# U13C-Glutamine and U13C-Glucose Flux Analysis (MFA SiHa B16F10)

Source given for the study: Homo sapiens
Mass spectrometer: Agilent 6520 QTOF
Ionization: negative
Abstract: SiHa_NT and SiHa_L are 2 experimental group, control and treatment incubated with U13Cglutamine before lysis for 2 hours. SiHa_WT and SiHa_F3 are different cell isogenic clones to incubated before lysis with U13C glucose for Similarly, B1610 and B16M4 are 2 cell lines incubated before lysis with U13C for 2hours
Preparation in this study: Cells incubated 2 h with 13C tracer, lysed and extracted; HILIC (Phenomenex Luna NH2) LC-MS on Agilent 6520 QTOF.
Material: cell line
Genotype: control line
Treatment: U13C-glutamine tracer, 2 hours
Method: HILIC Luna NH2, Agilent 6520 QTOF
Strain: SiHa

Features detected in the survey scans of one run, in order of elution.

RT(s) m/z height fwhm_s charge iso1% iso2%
1164 216.052 2.3e3 19 - - -
1164 311.093 1.1e3 10 - - -
1164 312.842 1.0e3 17 - - -
1165 172.061 1.5e3 20 - - -
1165 193.903 1.2e3 110 - - -
1165 286.910 1.2e3 29 - - -
1166 176.923 2.2e3 41 - - -
1166 176.981 2.2e3 94 - - -
1166 417.954 1.9e3 20 - - -
1166 325.079 1.3e3 21 - - -
1166 152.933 1.1e3 100 - - -
1167 146.037 1.2e3 16 - - -
1168 230.859 3.4e3 75 - - -
1168 252.863 1.3e3 22 - - -
1169 368.803 1.6e3 36 - - -
1170 214.911 3.4e3 50 - - -
1170 249.017 1.4e3 5 - - -
1174 308.880 1.7e3 13 - - -
1174 252.858 1.5e3 5 - - -
1175 253.021 1.9e3 67 - - -
1176 360.971 1.2e3 15 - - -
1176 459.308 1.0e3 83 - - -
1177 285.096 1.5e3 22 - - -
1177 312.840 1.4e3 14 - - -
1177 275.106 1.1e3 27 - - -
1178 376.944 3.4e3 22 - - -
1178 345.012 1.3e3 7 - - -
1179 370.865 2.8e3 9 - - -
1180 308.836 3.6e3 24 - - -
1181 156.985 2.2e3 40 - - -
1181 368.851 1.2e3 14 - - -
1181 386.802 1.0e3 10 - - -
1183 348.841 1.8e3 36 - - -
1183 230.910 1.6e3 22 - - -
1183 235.181 1.0e3 40 - - -
1184 196.994 1.3e3 17 - - -
1184 146.033 1.1e3 15 - - -
1185 312.984 1.1e3 17 - - -
1186 463.995 1.2e3 14 - - -
1187 330.845 1.8e3 37 - - -
